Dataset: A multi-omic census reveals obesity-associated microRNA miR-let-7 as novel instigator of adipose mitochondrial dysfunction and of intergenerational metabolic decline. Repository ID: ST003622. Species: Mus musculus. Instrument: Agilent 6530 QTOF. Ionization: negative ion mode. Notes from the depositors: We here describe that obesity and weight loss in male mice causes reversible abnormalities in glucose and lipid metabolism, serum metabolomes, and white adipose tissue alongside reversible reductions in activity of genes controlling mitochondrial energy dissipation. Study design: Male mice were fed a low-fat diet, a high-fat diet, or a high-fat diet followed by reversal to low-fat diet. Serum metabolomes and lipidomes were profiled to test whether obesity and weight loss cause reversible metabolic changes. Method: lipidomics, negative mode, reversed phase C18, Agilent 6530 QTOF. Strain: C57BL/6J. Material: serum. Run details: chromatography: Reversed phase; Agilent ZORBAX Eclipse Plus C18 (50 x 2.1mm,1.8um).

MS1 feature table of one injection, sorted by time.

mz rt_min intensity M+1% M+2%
779.585 4.31 1.0e3 - -
1063.685 4.32 1.4e3 71 -
269.092 4.32 1.3e3 - -
466.310 4.33 2.7e3 - -
155.002 4.33 1.7e3 - -
403.119 4.33 1.5e3 - -
431.172 4.33 1.0e3 - -
358.997 4.34 1.4e3 - -
467.304 4.34 1.2e3 - -
212.098 4.34 1.1e3 - -
777.575 4.35 2.2e3 53 -
381.228 4.35 1.1e3 - -
217.121 4.36 1.7e3 - -
224.025 4.38 2.5e3 - -
269.087 4.38 1.3e3 - -
146.971 4.39 1.2e3 - -
917.536 4.40 1.8e3 61 -
953.537 4.40 1.5e3 59 -
895.535 4.40 1.1e3 69 -
219.006 4.40 1.1e3 - -
401.134 4.41 1.5e3 - -
158.938 4.41 1.1e3 - -
555.438 4.41 1.1e3 - -
700.535 4.42 2.9e3 44 21
160.974 4.42 1.4e3 - -
742.538 4.42 1.4e3 44 -
195.081 4.42 1.4e3 - -
867.543 4.42 1.1e3 71 -
771.518 4.43 2.0e3 - -
767.531 4.43 1.4e3 - -
365.264 4.43 1.1e3 - -
767.539 4.44 1.1e3 - -
795.553 4.45 2.0e3 61 22
456.995 4.45 1.7e3 - -
233.029 4.45 1.5e3 - -
822.590 4.46 2.2e3 50 21
358.997 4.46 1.5e3 - -
171.096 4.46 1.2e3 - -
815.556 4.47 3.0e3 - -
393.296 4.47 2.3e3 - -
874.574 4.47 1.5e3 52 -
791.542 4.47 1.2e3 - -
709.019 4.48 1.9e3 - -
134.045 4.48 1.1e3 - -
403.002 4.48 1.1e3 - -
203.029 4.49 1.1e3 - -
146.972 4.50 1.3e3 - -
253.029 4.51 1.2e3 - -
202.031 4.51 1.1e3 - -
870.549 4.52 2.1e3 - -
1426.842 4.52 1.5e3 92 49
482.151 4.52 1.2e3 - -
913.584 4.52 1.2e3 - -
952.552 4.53 1.1e3 65 -
321.001 4.54 1.3e3 - -
397.331 4.54 1.1e3 - -
898.553 4.54 1.6e3 43 -
388.030 4.54 1.4e3 - -
373.010 4.55 2.0e3 - -
217.118 4.55 1.8e3 - -
195.084 4.55 1.4e3 - -
217.164 4.55 1.1e3 - -
483.139 4.55 1.1e3 - -
291.008 4.56 2.6e3 - -
419.311 4.56 2.4e3 34 -
335.034 4.56 1.5e3 - -
225.006 4.57 1.9e3 - -
1083.578 4.57 1.6e3 61 -
285.180 4.57 1.3e3 - -
464.013 4.57 1.1e3 - -
422.136 4.58 2.5e3 - -
919.567 4.58 2.2e3 64 -
389.293 4.58 1.7e3 - -
1001.574 4.58 1.6e3 60 -
223.140 4.58 1.5e3 - -
1089.594 4.58 1.5e3 63 -
738.541 4.58 1.2e3 - -
134.046 4.58 1.1e3 - -
687.542 4.59 2.5e3 56 -
197.049 4.59 2.1e3 - -
739.529 4.59 1.2e3 - -
397.337 4.59 1.2e3 - -
1007.592 4.59 2.2e3 65 -
737.537 4.60 2.2e3 - -
181.070 4.60 2.0e3 - -
337.230 4.60 2.0e3 - -
253.030 4.60 1.7e3 - -
431.171 4.60 1.1e3 - -
269.089 4.61 1.6e3 - -
874.539 4.61 1.4e3 - -
423.144 4.61 1.4e3 - -
1331.071 4.61 1.4e3 - -
461.363 4.61 1.3e3 - -
725.926 4.61 1.1e3 - -
1107.550 4.61 1.1e3 67 -
1025.549 4.62 1.8e3 59 -
860.583 4.62 1.4e3 - -
221.003 4.63 1.2e3 - -
1256.005 4.63 1.1e3 82 -
422.139 4.64 1.8e3 - -
744.560 4.64 1.4e3 53 -
867.508 4.64 1.1e3 77 -
798.541 4.64 1.1e3 - -
481.386 4.64 1.7e3 - -
776.582 4.64 1.6e3 - -
684.536 4.64 1.4e3 - -
411.346 4.64 1.4e3 - -
378.096 4.64 1.0e3 - -
830.558 4.65 2.7e3 53 -
555.440 4.65 1.3e3 - -
1021.521 4.66 1.6e3 52 -
1025.531 4.66 1.3e3 - -
849.551 4.66 1.2e3 - -
779.562 4.66 1.1e3 50 -
113.100 4.66 1.0e3 - -
1043.538 4.67 2.6e3 72 31
1147.527 4.67 2.3e3 - -
983.522 4.67 1.5e3 - -
997.562 4.67 1.4e3 57 -
1021.532 4.67 1.2e3 67 -
753.540 4.67 1.2e3 - -
806.597 4.68 1.5e3 54 -
1213.560 4.68 1.4e3 78 -
991.554 4.69 1.4e3 52 -
1148.528 4.69 1.7e3 - -
1229.529 4.69 1.2e3 77 -
752.534 4.70 2.1e3 - -
654.517 4.70 1.9e3 - -
777.554 4.70 1.7e3 47 -
804.581 4.71 2.5e3 60 -
764.545 4.72 2.7e3 58 27
817.564 4.72 1.7e3 41 -
793.523 4.72 1.6e3 50 35
659.510 4.72 1.5e3 46 -
978.568 4.73 2.5e3 - -
874.554 4.73 1.7e3 83 -
972.552 4.74 1.2e3 - -
769.547 4.74 1.2e3 - -
740.524 4.74 1.1e3 - -
269.245 4.74 2.2e3 - -
751.529 4.74 1.4e3 - -
856.576 4.74 1.2e3 - -
1060.567 4.74 1.1e3 89 -
796.555 4.75 1.6e3 75 -
979.573 4.75 1.4e3 - -
945.564 4.75 1.3e3 - -
335.215 4.77 1.5e3 - -
203.031 4.77 1.3e3 - -
217.161 4.78 1.3e3 - -
160.975 4.78 1.3e3 - -
411.354 4.78 1.1e3 - -
377.095 4.78 1.6e3 - -
1478.871 4.78 1.3e3 67 -
267.231 4.78 1.2e3 - -
294.179 4.79 2.9e3 - -
482.151 4.79 2.7e3 - -
655.526 4.79 2.4e3 52 -
441.249 4.79 2.0e3 - -
297.082 4.79 1.8e3 - -
113.988 4.79 1.8e3 - -
560.473 4.79 1.6e3 - -
221.003 4.79 1.5e3 - -
545.405 4.79 1.4e3 - -
791.528 4.79 1.4e3 - -
703.002 4.79 1.3e3 - -
157.083 4.79 1.3e3 - -
417.328 4.79 1.2e3 - -
481.171 4.79 1.1e3 - -
180.972 4.79 1.1e3 - -
363.142 4.79 1.1e3 - -
261.059 4.79 1.1e3 - -
155.002 4.80 2.8e3 - -
449.151 4.80 2.7e3 - -
501.376 4.80 2.7e3 - -
276.991 4.80 2.6e3 - -
374.991 4.80 2.6e3 - -
430.156 4.80 2.4e3 - -
347.149 4.80 2.4e3 - -
363.249 4.80 2.4e3 - -
503.370 4.80 2.4e3 - -
627.017 4.80 2.3e3 - -
538.997 4.80 2.3e3 - -
441.253 4.80 2.1e3 - -
300.009 4.80 2.0e3 - -
130.943 4.80 1.9e3 - -
539.370 4.80 1.9e3 - -
378.099 4.80 1.8e3 - -
401.231 4.80 1.7e3 - -
297.149 4.80 1.7e3 - -
529.295 4.80 1.6e3 - -
365.030 4.80 1.6e3 - -
817.552 4.80 1.5e3 - -
176.055 4.80 1.5e3 - -
203.028 4.80 1.5e3 - -
339.199 4.80 1.5e3 - -
403.123 4.80 1.5e3 - -
431.170 4.80 1.4e3 - -
169.014 4.80 1.3e3 - -
746.574 4.80 1.3e3 - -
792.525 4.80 1.3e3 78 -
